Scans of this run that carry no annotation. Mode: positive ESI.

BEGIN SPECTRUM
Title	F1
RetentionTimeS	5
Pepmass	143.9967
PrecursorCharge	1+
n	Product m/z	Abund
1	84.9598	999
2	122.0191	260
3	120.0235	217
4	102.9700	157
5	102.9481	70
6	97.0075	51
7	120.9809	45
8	83.9298	43
9	121.9662	42
10	84.9375	39
11	125.9639	19
12	102.0130	19
13	56.9653	16
14	78.9973	14
END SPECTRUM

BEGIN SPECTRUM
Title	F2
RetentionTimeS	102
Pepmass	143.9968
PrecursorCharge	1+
n	Product m/z	Abund
1	84.9597	999
2	122.0191	271
3	120.0235	265
4	102.9702	182
5	97.0075	88
6	120.9808	54
7	117.0699	38
8	121.9662	24
9	102.0126	16
10	116.0019	10
END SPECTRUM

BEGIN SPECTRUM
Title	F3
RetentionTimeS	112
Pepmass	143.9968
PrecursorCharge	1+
n	Product m/z	Abund
1	84.9597	999
2	122.0191	282
3	120.0236	279
4	102.9702	198
5	97.0077	94
6	120.9806	62
7	121.9661	27
8	102.0135	15
9	86.0964	14
10	116.0019	13
11	98.0598	13
12	78.9972	12
END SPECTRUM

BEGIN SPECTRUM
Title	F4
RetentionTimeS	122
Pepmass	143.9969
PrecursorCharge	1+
n	Product m/z	Abund
1	84.9597	999
2	122.0191	350
3	120.0236	284
4	102.9703	191
5	97.0076	95
6	120.9808	91
7	121.9661	65
8	102.0131	23
9	86.0965	20
10	56.9652	16
11	102.9481	16
12	78.9968	13
13	77.9864	13
END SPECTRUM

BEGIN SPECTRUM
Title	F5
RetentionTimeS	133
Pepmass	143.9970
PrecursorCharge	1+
n	Product m/z	Abund
1	84.9597	999
2	122.0191	373
3	120.0235	340
4	102.9701	203
5	97.0076	91
6	120.9806	67
7	121.9661	63
8	86.0963	40
9	78.9973	21
10	60.9580	20
11	56.9652	18
12	102.0130	15
13	98.0599	14
14	60.9869	13
END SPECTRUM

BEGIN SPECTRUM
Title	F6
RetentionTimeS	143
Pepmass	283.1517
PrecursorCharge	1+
n	Product m/z	Abund
1	283.1505	999
2	175.8082	104
3	265.1418	86
4	118.0737	78
5	183.8345	75
6	139.0520	69
7	84.0809	69
8	86.9967	68
END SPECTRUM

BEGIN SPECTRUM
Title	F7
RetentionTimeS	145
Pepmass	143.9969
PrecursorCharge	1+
n	Product m/z	Abund
1	84.9598	999
2	122.0192	378
3	120.0235	354
4	102.9702	192
5	97.0077	78
6	121.9661	77
7	120.9807	48
8	78.9972	25
9	98.0600	19
10	102.0130	18
11	103.0541	17
12	117.0693	15
13	60.9580	14
14	86.0968	14
END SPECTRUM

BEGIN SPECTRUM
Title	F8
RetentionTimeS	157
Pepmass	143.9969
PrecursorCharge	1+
n	Product m/z	Abund
1	84.9597	999
2	122.0193	441
3	120.0235	435
4	102.9702	184
5	97.0078	164
6	121.9661	125
7	120.9808	70
8	102.0131	28
9	86.0966	21
10	120.9648	19
11	121.0277	18
12	78.9970	17
13	60.9867	17
14	103.9554	16
END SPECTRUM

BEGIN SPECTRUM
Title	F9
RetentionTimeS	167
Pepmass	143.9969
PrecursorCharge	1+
n	Product m/z	Abund
1	84.9597	999
2	122.0192	549
3	120.0235	444
4	102.9702	206
5	97.0076	177
6	121.9657	164
7	86.0967	95
8	60.9582	34
9	102.0133	33
10	78.9974	32
11	120.9811	31
12	56.9653	22
13	104.0090	18
14	62.9297	16
END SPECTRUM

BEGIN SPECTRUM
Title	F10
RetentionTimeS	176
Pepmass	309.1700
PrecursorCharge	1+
n	Product m/z	Abund
1	309.1673	999
2	136.0756	74
3	84.0808	62
4	73.0819	61
5	64.9889	54
6	69.0705	53
7	96.0448	46
END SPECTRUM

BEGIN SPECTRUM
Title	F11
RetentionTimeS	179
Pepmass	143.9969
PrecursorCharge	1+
n	Product m/z	Abund
1	84.9598	999
2	122.0191	597
3	120.0235	519
4	97.0076	185
5	102.9702	174
6	121.9661	172
7	120.9809	32
8	78.9971	31
9	102.0128	30
10	103.9554	26
11	103.0543	25
12	129.0700	20
13	62.9293	18
14	128.0623	18
END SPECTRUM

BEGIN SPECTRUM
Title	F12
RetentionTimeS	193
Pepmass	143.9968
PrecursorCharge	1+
n	Product m/z	Abund
1	84.9597	999
2	122.0191	628
3	120.0235	470
4	121.9660	227
5	102.9700	172
6	97.0076	140
7	117.0700	87
8	78.9974	40
9	60.9582	39
10	103.0545	34
11	120.9806	28
12	102.0131	20
13	60.9870	18
14	98.0609	18
END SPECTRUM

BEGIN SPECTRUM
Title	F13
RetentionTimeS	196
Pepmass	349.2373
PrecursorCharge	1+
n	Product m/z	Abund
1	349.2378	999
2	313.2159	115
3	133.1016	107
4	105.0695	104
5	107.0855	97
6	267.2101	93
7	95.0854	90
8	147.1174	85
9	81.0699	71
10	285.2201	71
11	86.0967	66
12	249.1979	55
END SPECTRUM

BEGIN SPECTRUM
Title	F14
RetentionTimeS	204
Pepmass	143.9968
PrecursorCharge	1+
n	Product m/z	Abund
1	84.9597	999
2	122.0191	705
3	120.0235	490
4	121.9660	202
5	102.9701	183
6	97.0074	176
7	60.9581	81
8	120.9805	42
9	103.0538	24
10	56.9652	24
11	79.0181	23
12	121.0271	22
13	88.0235	20
14	62.9295	19
END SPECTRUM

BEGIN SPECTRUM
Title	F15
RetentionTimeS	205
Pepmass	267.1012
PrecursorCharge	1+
n	Product m/z	Abund
1	267.0991	999
2	249.0916	579
3	225.0918	421
4	107.0495	325
5	221.0955	259
6	249.1492	137
7	157.0607	116
8	137.8530	67
9	57.9795	61
END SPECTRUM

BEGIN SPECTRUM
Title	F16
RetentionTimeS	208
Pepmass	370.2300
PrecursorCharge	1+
n	Product m/z	Abund
1	370.2285	999
2	328.9577	116
3	173.0613	108
4	340.9628	107
5	120.9747	103
6	146.1367	101
7	77.9518	96
8	74.9715	92
END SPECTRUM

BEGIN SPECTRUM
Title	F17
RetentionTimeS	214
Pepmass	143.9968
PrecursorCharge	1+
n	Product m/z	Abund
1	84.9597	999
2	122.0191	828
3	120.0234	464
4	121.9662	256
5	97.0076	157
6	102.9700	157
7	60.9580	99
8	120.9808	85
9	78.9969	35
10	104.0085	33
11	62.9295	33
12	88.0230	29
13	103.9554	25
14	79.0181	25
END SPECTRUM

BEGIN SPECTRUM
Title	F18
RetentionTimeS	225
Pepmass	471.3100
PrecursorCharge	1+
n	Product m/z	Abund
1	180.1018	999
2	347.1607	268
3	303.1714	204
4	453.2938	44
5	124.0764	39
6	308.3368	34
7	129.9644	34
8	171.1160	33
9	140.1194	31
10	140.1303	29
11	72.9032	28
END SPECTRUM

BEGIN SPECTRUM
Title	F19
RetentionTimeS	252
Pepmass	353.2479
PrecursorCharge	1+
n	Product m/z	Abund
1	353.2500	999
2	335.2357	226
3	157.1012	188
4	159.1168	180
5	211.1482	167
6	95.0858	161
7	145.1011	62
8	317.2268	59
9	81.0702	59
10	135.1167	58
11	143.0857	58
12	105.0699	57
13	223.1481	54
14	183.1171	54
END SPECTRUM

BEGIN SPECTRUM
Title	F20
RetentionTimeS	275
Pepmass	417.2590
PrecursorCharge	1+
n	Product m/z	Abund
1	375.2506	999
2	216.1046	319
3	336.6627	188
4	103.1252	169
5	65.0523	153
6	142.9381	151
END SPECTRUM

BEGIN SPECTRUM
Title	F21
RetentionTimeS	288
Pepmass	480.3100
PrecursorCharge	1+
n	Product m/z	Abund
1	75.0265	999
2	335.2372	389
3	92.0528	226
4	462.3041	208
5	444.2937	127
6	317.2250	121
7	209.1341	101
8	480.3111	82
9	353.2507	74
10	424.8085	67
11	95.0850	62
12	426.2827	61
END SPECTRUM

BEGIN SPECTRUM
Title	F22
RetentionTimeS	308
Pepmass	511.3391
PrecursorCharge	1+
n	Product m/z	Abund
1	511.3454	999
2	447.2187	107
3	429.2084	98
4	467.3463	87
5	411.1972	73
6	200.8395	50
7	340.2303	48
8	374.3488	46
9	88.9450	41
END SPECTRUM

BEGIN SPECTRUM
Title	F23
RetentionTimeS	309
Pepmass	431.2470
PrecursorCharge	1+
n	Product m/z	Abund
1	431.2465	999
2	413.2295	455
3	190.8200	64
4	159.1160	57
5	63.9176	52
6	74.0357	48
END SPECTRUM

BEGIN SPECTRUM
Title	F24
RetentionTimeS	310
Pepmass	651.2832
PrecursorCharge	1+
n	Product m/z	Abund
1	365.1154	999
2	180.1020	708
3	359.1061	297
4	347.1059	273
5	366.1197	122
6	333.1251	97
7	472.1896	79
8	321.1256	69
9	377.1140	63
10	526.2076	59
11	180.0751	57
12	190.7839	52
13	376.9105	51
14	93.9140	49
END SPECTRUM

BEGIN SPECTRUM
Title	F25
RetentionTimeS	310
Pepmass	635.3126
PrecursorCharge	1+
n	Product m/z	Abund
1	349.1434	999
2	367.1553	297
3	224.0597	266
4	331.1345	162
5	456.2175	150
6	385.1440	121
7	350.1472	61
8	510.2246	56
9	236.0590	51
10	254.0691	50
11	206.0494	46
12	180.1025	42
13	242.0699	42
14	343.1340	38
END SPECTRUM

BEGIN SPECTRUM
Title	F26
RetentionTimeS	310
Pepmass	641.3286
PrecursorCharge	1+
n	Product m/z	Abund
1	224.0656	999
2	337.1490	683
3	212.0658	377
4	315.1664	196
5	349.1502	61
6	225.0695	54
7	338.1523	37
8	224.0871	37
9	325.7737	35
10	345.2111	34
11	236.1793	25
END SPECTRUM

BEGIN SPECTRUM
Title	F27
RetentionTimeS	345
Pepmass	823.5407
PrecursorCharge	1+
n	Product m/z	Abund
1	449.2574	999
2	431.2465	811
3	413.2368	413
4	467.2669	193
5	432.2465	81
6	247.7855	58
7	250.9895	58
8	777.6801	58
9	569.3423	54
10	733.2547	51
11	84.0570	49
12	105.0498	43
END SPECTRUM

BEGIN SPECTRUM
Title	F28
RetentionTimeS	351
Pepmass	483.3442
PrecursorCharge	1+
n	Product m/z	Abund
1	483.3439	999
2	184.0732	206
3	299.2574	82
4	185.0762	27
5	88.0389	25
6	312.8610	23
7	155.0109	23
8	205.0849	22
9	192.0350	20
END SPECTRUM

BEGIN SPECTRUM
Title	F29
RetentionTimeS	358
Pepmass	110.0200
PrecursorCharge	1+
n	Product m/z	Abund
1	87.0041	999
2	96.0090	109
3	67.0545	63
4	77.9991	58
5	72.9373	43
6	81.0703	31
7	90.9479	24
8	88.0045	11
END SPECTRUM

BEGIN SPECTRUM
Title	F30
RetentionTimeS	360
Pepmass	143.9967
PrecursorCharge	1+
n	Product m/z	Abund
1	121.9661	999
2	84.9597	443
3	122.0192	360
4	79.0179	347
5	88.0231	172
6	62.9293	160
7	103.9555	140
8	120.0235	118
9	120.9650	108
10	60.9581	84
11	70.0128	41
12	102.9705	35
13	97.0078	35
14	56.9652	34
END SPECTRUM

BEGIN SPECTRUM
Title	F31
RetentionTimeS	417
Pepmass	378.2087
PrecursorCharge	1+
n	Product m/z	Abund
1	337.1823	999
2	355.1941	382
3	335.1654	302
4	164.1063	75
5	356.2022	75
6	209.2206	70
7	361.0695	66
8	203.0942	63
9	77.0197	56
10	121.9795	55
END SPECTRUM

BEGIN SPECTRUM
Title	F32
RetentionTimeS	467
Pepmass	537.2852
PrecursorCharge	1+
n	Product m/z	Abund
1	537.2858	999
2	509.2895	299
3	282.2783	244
4	437.2664	103
5	257.1828	58
6	351.0511	54
7	399.6585	53
8	56.0404	50
9	131.8802	47
END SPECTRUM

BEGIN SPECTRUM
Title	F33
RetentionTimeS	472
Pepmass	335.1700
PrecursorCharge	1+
n	Product m/z	Abund
1	335.1658	999
2	333.1487	348
3	331.1360	169
4	237.0576	49
5	72.9375	36
6	72.9724	31
7	61.0552	30
END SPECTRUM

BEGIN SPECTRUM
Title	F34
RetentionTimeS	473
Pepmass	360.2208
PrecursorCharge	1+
n	Product m/z	Abund
1	319.1942	999
2	337.2045	819
3	320.1969	134
4	196.0044	34
5	262.7387	33
6	143.0438	30
7	54.9036	29
END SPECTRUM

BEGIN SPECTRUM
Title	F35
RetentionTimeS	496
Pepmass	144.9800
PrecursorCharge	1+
n	Product m/z	Abund
1	121.9661	999
2	62.9294	180
3	103.9555	134
4	144.9819	36
5	120.9651	11
END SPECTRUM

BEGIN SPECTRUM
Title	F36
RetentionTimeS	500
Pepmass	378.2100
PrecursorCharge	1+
n	Product m/z	Abund
1	337.1819	999
2	355.1929	783
3	335.1672	502
4	336.1725	119
5	333.1501	67
6	338.1858	63
7	356.1969	57
8	90.9482	43
9	334.1526	34
10	165.9360	29
11	132.1041	26
12	93.8874	26
13	181.1115	25
14	109.9834	23
END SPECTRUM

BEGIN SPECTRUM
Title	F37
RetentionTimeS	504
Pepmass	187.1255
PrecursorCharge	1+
n	Product m/z	Abund
1	187.1226	999
2	122.9641	461
3	88.0214	426
4	83.0861	96
5	145.9812	80
6	148.9763	66
7	55.0126	49
8	50.0526	47
END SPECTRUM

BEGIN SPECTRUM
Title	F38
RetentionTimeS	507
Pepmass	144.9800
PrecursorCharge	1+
n	Product m/z	Abund
1	121.9661	999
2	62.9294	176
3	103.9555	128
4	144.9821	41
5	120.9647	24
END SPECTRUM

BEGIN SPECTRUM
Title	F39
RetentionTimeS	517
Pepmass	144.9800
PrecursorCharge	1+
n	Product m/z	Abund
1	121.9661	999
2	62.9294	195
3	103.9555	126
4	144.9820	49
5	120.9650	19
END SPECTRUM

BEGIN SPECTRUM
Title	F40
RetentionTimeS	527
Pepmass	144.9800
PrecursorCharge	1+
n	Product m/z	Abund
1	121.9660	999
2	62.9294	175
3	103.9555	138
4	144.9819	46
5	120.9648	24
END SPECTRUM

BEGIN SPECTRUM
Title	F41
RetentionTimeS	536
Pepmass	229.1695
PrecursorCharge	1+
n	Product m/z	Abund
1	229.1695	999
2	185.0419	31
END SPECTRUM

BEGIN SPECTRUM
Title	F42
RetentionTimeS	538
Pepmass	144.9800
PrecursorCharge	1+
n	Product m/z	Abund
1	121.9660	999
2	62.9294	177
3	103.9555	135
4	144.9821	47
5	120.9648	47
END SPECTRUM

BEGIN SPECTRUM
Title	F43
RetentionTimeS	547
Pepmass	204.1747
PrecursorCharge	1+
n	Product m/z	Abund
1	113.9637	999
2	131.9742	375
3	204.1747	294
4	72.9373	77
5	154.9903	77
6	90.9478	26
7	112.9666	25
8	148.1121	14
9	134.0965	12
END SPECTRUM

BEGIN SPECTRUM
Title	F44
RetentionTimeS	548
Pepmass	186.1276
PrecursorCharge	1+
n	Product m/z	Abund
1	186.1275	999
2	122.9644	272
3	88.0215	85
4	145.9804	71
5	120.9648	36
6	121.9667	27
7	83.0857	27
8	175.9999	24
9	104.0951	23
10	68.9125	18
END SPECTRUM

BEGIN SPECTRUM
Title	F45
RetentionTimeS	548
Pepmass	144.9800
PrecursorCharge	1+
n	Product m/z	Abund
1	121.9661	999
2	62.9294	222
3	103.9556	133
4	144.9822	40
5	120.9649	39
END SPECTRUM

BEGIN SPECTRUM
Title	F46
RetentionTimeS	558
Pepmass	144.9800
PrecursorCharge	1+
n	Product m/z	Abund
1	121.9661	999
2	62.9294	191
3	103.9556	115
4	120.9647	44
5	144.9820	42
END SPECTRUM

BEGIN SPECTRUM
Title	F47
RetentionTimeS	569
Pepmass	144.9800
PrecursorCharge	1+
n	Product m/z	Abund
1	121.9660	999
2	62.9294	194
3	103.9555	121
4	144.9822	44
5	120.9648	31
6	122.9631	11
END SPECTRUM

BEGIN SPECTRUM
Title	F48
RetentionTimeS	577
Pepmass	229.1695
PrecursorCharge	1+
n	Product m/z	Abund
1	229.1693	999
2	202.9872	34
END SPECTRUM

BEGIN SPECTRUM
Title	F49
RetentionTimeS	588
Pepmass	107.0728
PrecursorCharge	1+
n	Product m/z	Abund
1	107.0730	999
2	92.0490	65
3	66.0809	43
END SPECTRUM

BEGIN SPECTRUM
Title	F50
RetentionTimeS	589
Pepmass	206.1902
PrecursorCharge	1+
n	Product m/z	Abund
1	206.1903	999
2	115.9640	633
3	133.9744	181
4	184.0011	75
5	156.9911	31
6	165.9912	27
7	94.0765	16
8	57.0817	16
END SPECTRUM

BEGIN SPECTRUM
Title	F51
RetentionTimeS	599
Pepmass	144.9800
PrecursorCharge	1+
n	Product m/z	Abund
1	121.9660	999
2	62.9294	219
3	103.9555	125
4	144.9817	48
5	120.9651	15
6	115.8589	13
7	89.0562	12
8	91.0813	11
9	117.9498	10
END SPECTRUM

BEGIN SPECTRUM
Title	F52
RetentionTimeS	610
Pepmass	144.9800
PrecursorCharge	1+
n	Product m/z	Abund
1	121.9660	999
2	62.9294	173
3	103.9555	100
4	144.9821	51
5	120.9648	26
END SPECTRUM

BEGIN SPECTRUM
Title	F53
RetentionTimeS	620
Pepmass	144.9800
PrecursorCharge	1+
n	Product m/z	Abund
1	121.9661	999
2	62.9294	199
3	103.9558	144
4	144.9821	65
5	120.9652	20
6	73.0225	12
7	87.9706	12
END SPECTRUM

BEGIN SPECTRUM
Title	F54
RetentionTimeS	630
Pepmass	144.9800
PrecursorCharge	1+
n	Product m/z	Abund
1	121.9660	999
2	62.9294	221
3	103.9556	123
4	144.9825	27
5	120.9653	21
6	107.1301	15
7	88.9953	13
8	51.9308	11
END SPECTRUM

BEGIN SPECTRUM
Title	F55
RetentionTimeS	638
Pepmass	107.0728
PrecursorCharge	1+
n	Product m/z	Abund
1	107.0727	999
2	94.9532	75
3	94.9737	71
4	61.9940	67
5	85.0346	64
END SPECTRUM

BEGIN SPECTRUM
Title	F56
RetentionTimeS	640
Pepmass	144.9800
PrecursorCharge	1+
n	Product m/z	Abund
1	121.9660	999
2	62.9294	182
3	103.9556	115
4	77.8969	17
END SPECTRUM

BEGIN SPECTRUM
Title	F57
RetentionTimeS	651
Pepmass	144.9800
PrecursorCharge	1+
n	Product m/z	Abund
1	121.9661	999
2	62.9295	185
3	103.9554	104
4	144.9818	40
END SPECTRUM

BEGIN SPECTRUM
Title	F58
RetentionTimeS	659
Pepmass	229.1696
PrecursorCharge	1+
n	Product m/z	Abund
1	229.1697	999
2	211.4873	43
3	63.8541	36
4	129.6935	36
5	72.5363	35
6	59.1861	34
END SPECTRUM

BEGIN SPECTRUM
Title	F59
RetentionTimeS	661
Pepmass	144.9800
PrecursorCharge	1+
n	Product m/z	Abund
1	121.9660	999
2	62.9294	193
3	103.9554	131
4	80.9397	18
5	72.0296	16
END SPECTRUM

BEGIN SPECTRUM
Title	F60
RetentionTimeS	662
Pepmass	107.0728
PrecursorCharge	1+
n	Product m/z	Abund
1	107.0731	999
2	75.0259	97
END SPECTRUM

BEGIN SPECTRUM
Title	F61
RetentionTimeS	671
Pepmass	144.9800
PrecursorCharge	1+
n	Product m/z	Abund
1	121.9661	999
2	62.9295	178
3	103.9556	108
4	144.9828	28
END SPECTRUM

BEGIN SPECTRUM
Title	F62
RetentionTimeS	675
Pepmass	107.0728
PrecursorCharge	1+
n	Product m/z	Abund
1	107.0731	999
2	67.0585	124
3	51.0528	108
END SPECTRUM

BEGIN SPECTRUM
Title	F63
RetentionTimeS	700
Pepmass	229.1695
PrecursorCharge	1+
n	Product m/z	Abund
1	229.1698	999
2	156.9921	41
3	70.9613	37
4	84.0614	37
5	124.9009	36
6	123.0041	35
7	61.9356	33
8	73.0629	33
END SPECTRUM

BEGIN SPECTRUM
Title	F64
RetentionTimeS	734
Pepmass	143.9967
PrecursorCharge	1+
n	Product m/z	Abund
1	84.9597	999
2	122.0191	757
3	121.9661	595
4	120.0235	363
5	102.9701	163
6	97.0075	146
7	62.9294	110
8	103.9555	91
9	120.9648	62
10	78.9972	55
11	120.9808	46
12	102.9481	46
13	102.0129	39
14	60.9581	31
END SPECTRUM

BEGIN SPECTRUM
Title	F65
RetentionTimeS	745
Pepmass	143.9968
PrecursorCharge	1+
n	Product m/z	Abund
1	84.9598	999
2	122.0191	410
3	120.0236	261
4	102.9702	164
5	121.9660	80
6	97.0077	76
7	102.9482	56
8	120.9808	44
9	120.9650	34
10	83.9298	30
11	126.9560	29
12	125.9641	27
13	84.9377	17
14	56.9653	15
END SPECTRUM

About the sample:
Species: Rattus
MS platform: Q Exactive
Preparation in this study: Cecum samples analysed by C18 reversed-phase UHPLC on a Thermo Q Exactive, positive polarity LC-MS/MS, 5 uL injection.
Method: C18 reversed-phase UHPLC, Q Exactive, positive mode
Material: cecum
Project: SEED - Rat Cecum
Repository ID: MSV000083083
